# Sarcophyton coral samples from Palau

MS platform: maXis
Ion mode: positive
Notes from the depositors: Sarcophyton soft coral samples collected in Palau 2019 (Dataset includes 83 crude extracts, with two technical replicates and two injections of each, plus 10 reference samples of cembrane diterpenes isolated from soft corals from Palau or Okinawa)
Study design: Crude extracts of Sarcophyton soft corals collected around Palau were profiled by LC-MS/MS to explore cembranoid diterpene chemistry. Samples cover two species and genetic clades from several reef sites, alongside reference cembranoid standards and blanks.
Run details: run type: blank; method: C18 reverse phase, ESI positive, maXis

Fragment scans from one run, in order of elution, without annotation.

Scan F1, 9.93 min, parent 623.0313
289.9314 5
291.9273 5
331.9434 10
333.9388 4
351.9475 6
353.9441 4
393.9632 18
413.9701 11
415.9648 13
416.9533 4
455.9827 17
457.9802 5
475.9906 21
477.9850 35
540.0040 90
541.0063 9
558.0166 24
623.0316 100

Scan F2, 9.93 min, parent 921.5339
207.9795 4
305.9681 15
583.2108 6
593.1987 8
625.2210 100
626.2211 36
627.2188 34
628.2178 10
642.2278 12
643.2335 48
644.2366 15
645.2312 9
903.5231 12
904.5269 8
905.5234 4
918.5396 9
919.5460 8
921.5422 11

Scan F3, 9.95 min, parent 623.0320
289.9329 9
309.9410 5
331.9437 12
351.9502 6
353.9442 5
393.9629 21
395.9633 5
413.9697 15
415.9644 10
455.9836 20
457.9749 5
475.9895 21
477.9852 40
478.9843 5
540.0042 88
541.0057 15
558.0171 28
623.0319 100

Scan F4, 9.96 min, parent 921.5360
305.9700 7
582.2051 4
583.2023 4
593.1968 4
625.2219 100
626.2273 41
627.2235 32
628.2164 10
642.2263 10
643.2322 40
644.2416 11
645.2325 15
903.5234 13
904.5312 10
906.5276 4
918.5463 7
919.5499 5
921.5348 16

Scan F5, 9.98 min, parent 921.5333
305.9652 6
583.2204 5
593.1927 11
625.2216 100
626.2263 39
627.2189 42
628.2231 10
642.2192 7
643.2330 47
644.2358 14
645.2318 16
646.2319 8
903.5259 12
904.5340 8
905.5261 6
918.5505 8
919.5499 7
921.5425 10

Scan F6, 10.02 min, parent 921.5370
305.9670 16
584.2254 3
593.1953 5
625.2216 100
626.2234 37
627.2181 33
628.2233 13
642.2219 9
643.2313 37
644.2357 22
645.2293 18
646.2369 5
903.5378 10
904.5247 8
905.5226 4
918.5345 12
919.5643 4
921.5396 11

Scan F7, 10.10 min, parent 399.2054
107.0537 6
115.9377 5
159.0932 6
177.0653 5
358.1942 6
379.3083 6
399.2056 100

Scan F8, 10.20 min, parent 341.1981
119.0510 4
123.0523 6
301.0557 3
339.1801 22
341.1994 100

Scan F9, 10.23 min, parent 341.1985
93.0360 4
97.0322 5
100.9192 4
108.9987 4
121.0710 5
135.0878 4
149.0715 4
181.0663 5
253.1294 6
339.1816 33
341.1977 100

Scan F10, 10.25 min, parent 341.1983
109.0748 5
149.0716 4
171.0970 4
179.0470 5
185.1100 5
209.0608 4
215.0184 5
253.1260 5
298.2583 6
339.1832 20
341.1991 100

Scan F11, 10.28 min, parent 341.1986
105.0380 6
115.0452 4
151.0853 4
207.0845 4
251.1081 4
339.1759 15
341.1974 100

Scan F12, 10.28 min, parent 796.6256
184.0522 100
185.0554 6
793.6108 3
796.6263 11

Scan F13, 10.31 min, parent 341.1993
255.1072 6
339.1826 18
341.1988 100

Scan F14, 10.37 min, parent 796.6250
86.0637 3
184.0521 100
185.0555 8
194.9827 4
796.6281 10

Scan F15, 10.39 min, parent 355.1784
109.0750 7
123.0578 5
174.0807 6
177.0671 6
179.0803 7
223.0764 5
237.0692 6
353.1735 11
355.1773 100

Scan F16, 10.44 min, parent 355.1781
181.0618 10
209.0570 5
223.0795 5
255.1199 4
293.1599 4
353.1600 4
353.1932 9
355.1779 100

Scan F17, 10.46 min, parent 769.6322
146.9573 5
163.9852 6
184.0517 20
205.0639 6
339.1883 4
371.2460 5
405.2633 4
583.5096 4
707.4913 5
708.5008 3
709.5079 4
731.4986 9
766.5975 6
766.6522 5
767.5345 4
767.5750 7
767.6436 3
769.6341 100

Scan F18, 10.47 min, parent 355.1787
119.0555 6
123.0142 9
132.9601 5
147.0614 4
275.1506 4
295.1378 4
353.1578 15
355.1786 100

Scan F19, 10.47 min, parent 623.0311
274.9146 4
289.9327 6
331.9432 17
351.9522 5
353.9474 5
373.9544 5
393.9611 20
413.9700 15
415.9693 13
455.9861 17
457.9771 4
475.9882 18
477.9857 30
540.0030 91
541.0034 8
558.0159 24
620.5276 5
623.0315 100

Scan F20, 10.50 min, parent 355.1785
109.0719 6
147.0159 7
193.1059 7
223.0764 5
297.1325 6
311.3414 6
353.1649 10
355.1781 100

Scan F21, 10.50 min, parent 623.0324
269.9228 8
289.9286 8
331.9437 10
351.9514 6
393.9611 21
395.9600 6
413.9699 13
415.9647 15
455.9836 18
475.9876 24
477.9850 38
478.9783 7
540.0043 100
541.0077 13
558.0141 39
559.0210 6
619.5260 7
623.0309 99

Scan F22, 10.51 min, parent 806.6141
104.0765 4
184.0516 2
191.9851 3
245.0964 1
335.1724 2
367.3231 2
369.3410 2
370.3454 2
383.3735 2
384.3665 2
605.4952 1
718.5455 2
785.6185 2
802.6490 3
803.6192 9
803.6660 8
804.6362 6
806.6149 100

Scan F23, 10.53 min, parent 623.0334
287.9327 5
289.9317 7
331.9454 12
351.9530 9
352.9307 7
363.2777 8
393.9630 22
413.9659 9
415.9649 14
455.9837 17
475.9901 19
477.9841 33
540.0038 99
541.0022 11
558.0118 26
559.0197 7
620.5341 8
623.0314 100

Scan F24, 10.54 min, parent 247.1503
107.0292 6
124.0587 100
135.9448 10
136.9491 6
147.9342 5
148.0615 24

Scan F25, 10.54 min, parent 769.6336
97.0693 3
120.9376 3
163.9837 7
184.0531 16
205.0623 7
307.2928 3
371.2491 5
423.3542 4
513.3877 4
633.5180 7
704.5917 3
708.4966 5
709.5100 4
731.4967 13
766.5945 3
766.6458 4
767.5880 8
769.6336 100

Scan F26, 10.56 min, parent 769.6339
85.0682 3
120.9379 4
146.9581 4
163.9835 7
184.0532 23
205.0639 14
307.2829 5
370.3486 3
371.2458 7
389.2520 4
423.3530 3
513.3967 4
565.5536 4
703.5950 3
731.5002 15
766.5823 3
767.5739 7
769.6326 100

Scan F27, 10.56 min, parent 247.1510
83.0283 9
124.0583 100
125.0637 12
135.9462 11
148.0625 39
163.0731 9
230.8712 5
245.1695 6

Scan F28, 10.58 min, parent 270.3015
69.0366 4
86.0740 3
102.1004 4
119.0574 3
123.0883 5
186.2002 46
187.2002 3
204.0421 3
226.2343 24
227.2397 8
254.2343 5
270.3015 100

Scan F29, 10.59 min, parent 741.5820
182.0576 4
184.0513 28
204.0397 3
315.1811 37
316.1802 7
317.1790 3
317.2081 2
331.1755 6
333.1937 15
334.2032 3
361.2299 3
375.2409 2
723.5683 7
738.4946 3
738.5873 5
738.6766 3
739.5654 13
741.5840 100

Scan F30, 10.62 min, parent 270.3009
102.0956 4
107.0550 3
111.0872 3
148.0671 4
186.2004 32
226.2369 8
227.2347 3
230.1171 3
268.2505 3
270.3016 100

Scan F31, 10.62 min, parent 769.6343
120.9399 4
142.0600 7
161.1101 5
163.9867 8
184.0516 17
205.0647 8
307.2881 4
365.2613 5
389.2551 4
423.3529 9
513.3926 5
633.5246 7
670.4872 5
707.4998 4
731.4977 13
767.5687 11
767.6689 5
769.6315 100

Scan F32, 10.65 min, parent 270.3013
69.0357 3
132.9656 3
148.0616 4
156.1488 3
186.2009 34
187.2003 3
189.0968 3
226.2355 17
268.2419 4
270.3015 100

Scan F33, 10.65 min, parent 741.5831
182.0571 6
184.0527 29
251.1097 3
315.1806 40
316.1854 13
317.1982 3
331.1748 4
333.1936 21
334.1980 5
359.2040 4
375.2414 6
695.5077 3
723.5764 4
738.5049 3
738.5923 7
739.5581 13
739.6143 6
741.5801 100

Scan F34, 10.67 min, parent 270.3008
69.0339 5
83.0509 3
124.0514 3
184.1873 10
186.1998 30
187.2018 6
226.2354 21
230.1242 4
268.2452 4
270.3015 100

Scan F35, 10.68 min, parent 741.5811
182.0566 11
184.0515 26
185.0579 6
297.2450 4
315.1821 49
316.1829 13
331.1777 7
333.1929 20
376.2465 4
409.2152 3
723.5699 12
724.5867 3
728.6360 3
738.5209 3
738.5870 4
739.5553 8
739.5909 9
741.5812 100

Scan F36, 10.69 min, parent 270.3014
102.0976 3
145.0775 3
186.2002 26
187.2066 6
226.2361 9
254.2307 4
270.3013 100

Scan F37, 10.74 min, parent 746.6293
147.0942 2
149.1084 4
161.1058 3
182.0579 29
183.0586 4
184.0506 28
185.0570 2
316.1869 3
347.2473 2
348.2504 3
365.2613 3
375.2401 9
376.2449 3
381.3443 3
383.3618 12
743.5974 22
744.6033 12
746.6301 100

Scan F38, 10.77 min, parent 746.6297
136.9964 2
161.1089 2
182.0582 29
183.0632 3
184.0520 17
209.0620 2
315.1834 2
316.1866 2
347.2516 2
349.1833 2
361.2713 2
375.2390 5
383.3587 2
490.3743 2
689.5007 2
743.6008 14
744.6038 16
746.6313 100

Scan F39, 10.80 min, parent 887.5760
531.2350 12
537.2310 6
549.2504 6
559.2365 7
591.2604 100
592.2626 40
593.2628 11
608.2625 14
609.2692 64
610.2722 24
613.2485 6
759.5478 5
818.6094 6
869.5637 12
870.5594 6
884.6808 5
885.7100 6
887.5713 23

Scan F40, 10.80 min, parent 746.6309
133.0735 2
135.0906 2
137.1077 2
182.0582 23
183.0605 2
184.0533 11
185.0583 3
216.9029 2
347.2493 3
365.2622 2
375.2420 10
376.2473 3
381.3434 3
383.3569 5
743.5951 17
744.4401 2
744.5982 11
746.6304 100

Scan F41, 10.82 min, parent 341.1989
155.9806 5
176.0960 5
183.0414 10
195.0804 5
204.0436 5
205.0643 6
253.1691 5
271.1176 4
339.1466 4
339.1843 28
341.1980 100

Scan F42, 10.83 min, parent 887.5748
531.2389 7
548.2346 4
549.2484 8
550.2490 3
559.2328 3
560.2344 3
591.2601 100
592.2640 33
593.2681 11
608.2613 16
609.2720 51
610.2741 23
611.2734 4
820.6308 6
869.5591 9
870.5661 8
885.7150 5
887.5728 27

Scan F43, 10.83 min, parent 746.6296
135.0900 4
148.0942 2
182.0563 28
184.0524 27
195.0736 2
215.1603 4
335.1677 2
345.1963 2
365.2610 3
369.3419 3
375.2418 15
376.2462 4
383.3601 7
607.5444 4
619.5308 3
743.5985 25
744.6049 19
746.6297 100

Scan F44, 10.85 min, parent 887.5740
531.2332 9
532.2424 4
549.2490 8
559.2336 9
560.2432 3
590.2491 4
591.2590 100
592.2630 32
593.2671 9
608.2654 18
609.2698 45
610.2751 18
611.2857 3
869.5624 13
870.5637 5
887.5719 25

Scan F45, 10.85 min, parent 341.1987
133.0764 5
175.0858 4
205.0399 5
281.1017 4
339.1800 31
341.1997 100

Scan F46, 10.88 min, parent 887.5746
531.2366 14
532.2398 5
548.2394 4
549.2480 8
550.2521 5
559.2352 9
560.2304 5
591.2603 100
592.2618 47
593.2713 10
608.2625 16
609.2719 49
610.2734 16
611.2808 5
869.5623 12
870.5702 8
887.5755 22

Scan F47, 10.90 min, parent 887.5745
531.2376 14
532.2417 3
548.2421 5
549.2454 8
550.2507 3
559.2336 11
560.2338 5
591.2596 100
592.2639 45
593.2649 7
608.2612 14
609.2708 51
610.2729 21
611.2744 4
869.5574 8
870.5687 8
887.5725 21

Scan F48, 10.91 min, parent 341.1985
99.0133 4
209.0539 5
339.1830 18
341.1978 100

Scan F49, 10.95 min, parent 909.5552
218.9024 4
537.2272 30
538.2316 9
555.2327 24
569.2614 5
581.2153 7
587.2622 21
588.2599 5
613.2454 23
614.2488 13
631.2532 100
632.2563 41
633.2540 13
906.5462 5
907.5319 5
907.6873 5
907.7725 6
909.5545 87

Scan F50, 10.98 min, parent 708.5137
439.1972 16
440.2016 6
495.2621 93
496.2666 31
497.2663 5
551.3264 100
552.3297 39
553.3394 8
607.3907 100
608.3948 46
609.3963 11
663.4534 79
664.4589 38
665.4611 10
708.5223 4

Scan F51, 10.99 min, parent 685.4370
682.6000 1
685.4373 100

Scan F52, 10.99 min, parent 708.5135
439.1986 17
440.2010 5
495.2625 77
496.2667 28
497.2617 3
551.3261 100
552.3293 38
553.3326 7
607.3909 98
608.3938 45
609.3990 7
663.4544 73
664.4568 42
665.4584 9

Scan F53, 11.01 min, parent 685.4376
685.4376 100

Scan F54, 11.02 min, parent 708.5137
439.1986 13
440.2003 5
495.2628 79
496.2664 27
497.2707 4
551.3276 96
552.3308 39
553.3334 6
607.3915 100
608.3944 43
609.3969 8
663.4553 81
664.4586 41
665.4625 9

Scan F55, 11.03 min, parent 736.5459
74.0607 100
213.1443 5
291.1093 6
307.2890 5
317.1634 5
331.1753 8
361.2607 6
437.1815 5
495.2706 6
551.3323 7
607.3920 13
664.4611 5
733.5251 5
733.5721 10
734.6415 6
736.5531 8

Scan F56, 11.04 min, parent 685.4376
685.4379 100

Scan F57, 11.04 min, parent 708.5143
439.1989 17
440.2034 4
495.2629 89
496.2664 29
497.2690 5
551.3270 100
552.3308 40
553.3354 7
607.3916 95
608.3947 37
609.3986 9
663.4543 72
664.4573 34
665.4617 9

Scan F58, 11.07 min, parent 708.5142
439.1983 21
495.2630 96
496.2651 30
497.2683 3
551.3270 96
552.3304 42
553.3365 4
607.3909 100
608.3942 44
609.3986 10
663.4544 82
664.4579 48
665.4590 9
708.5193 4

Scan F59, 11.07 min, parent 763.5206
101.0398 100
102.0456 7
102.0970 14
142.0605 4
146.9545 4
184.0503 6
196.0746 16
197.0780 4
203.1612 4
226.9313 4
383.3550 6
384.3612 6
708.4938 5
719.5836 5
760.6441 47
760.7479 4
761.3965 4
761.6525 36

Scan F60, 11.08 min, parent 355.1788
90.9440 6
158.9386 7
163.0571 6
209.0571 15
222.1033 6
311.3424 7
353.1520 15
355.1783 100

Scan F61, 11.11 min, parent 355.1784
80.9145 7
81.0366 5
123.0137 6
179.0866 6
218.9019 7
249.0951 6
353.1551 13
355.1790 100

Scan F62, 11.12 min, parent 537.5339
281.2816 16
282.2657 100
283.2692 17
299.2938 19
300.2971 4

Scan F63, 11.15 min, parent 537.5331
281.2818 16
282.2658 100
283.2697 22
299.2937 19
537.5262 3

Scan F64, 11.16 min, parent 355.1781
90.9435 7
353.1604 12
355.1794 100

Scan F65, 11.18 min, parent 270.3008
186.2011 23
187.2042 4
188.2038 2
226.2355 9
227.2426 3
254.2299 3
270.3013 100

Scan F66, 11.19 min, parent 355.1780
111.0860 5
217.0587 6
339.1835 8
353.1678 12
355.1775 100

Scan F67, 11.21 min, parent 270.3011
83.0536 2
97.0695 2
100.0786 2
102.0981 2
114.1009 2
142.1328 2
184.1831 4
186.2009 36
187.2020 4
226.2363 17
227.2403 2
268.2529 2
270.3010 100

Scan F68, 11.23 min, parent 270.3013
97.0680 2
102.0985 2
149.0746 2
164.1020 2
172.0655 2
184.1843 2
186.2006 26
187.2025 4
226.2346 11
230.1241 2
270.3010 100

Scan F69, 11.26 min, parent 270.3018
69.0347 3
86.0269 2
102.0974 2
142.1325 2
184.1857 3
186.2016 34
187.2042 4
204.0414 1
205.0453 2
226.2365 14
227.2383 5
254.2412 2
268.2529 3
270.3008 100

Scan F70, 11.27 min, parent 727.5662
319.1769 64
320.1801 11
321.1853 2
383.3559 4
685.4371 45
686.4406 19
687.4445 6
727.5663 100

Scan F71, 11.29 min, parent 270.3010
83.0507 2
85.0670 1
142.1339 1
186.2003 30
187.2012 4
204.0424 2
226.2353 15
227.2413 2
254.2314 3
268.2519 3
270.3011 100

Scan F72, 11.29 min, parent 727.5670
319.1781 81
320.1785 18
685.4365 31
686.4418 14
687.4415 3
727.5669 100

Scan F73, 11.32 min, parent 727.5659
319.1772 68
320.1803 15
383.3568 2
685.4376 24
686.4426 8
687.4451 3
724.5930 2
725.5800 2
727.5661 100

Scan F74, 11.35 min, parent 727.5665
319.1767 75
320.1814 12
321.1818 4
349.1874 4
685.4351 25
686.4402 11
687.4467 3
724.5763 3
725.5627 2
727.5660 100
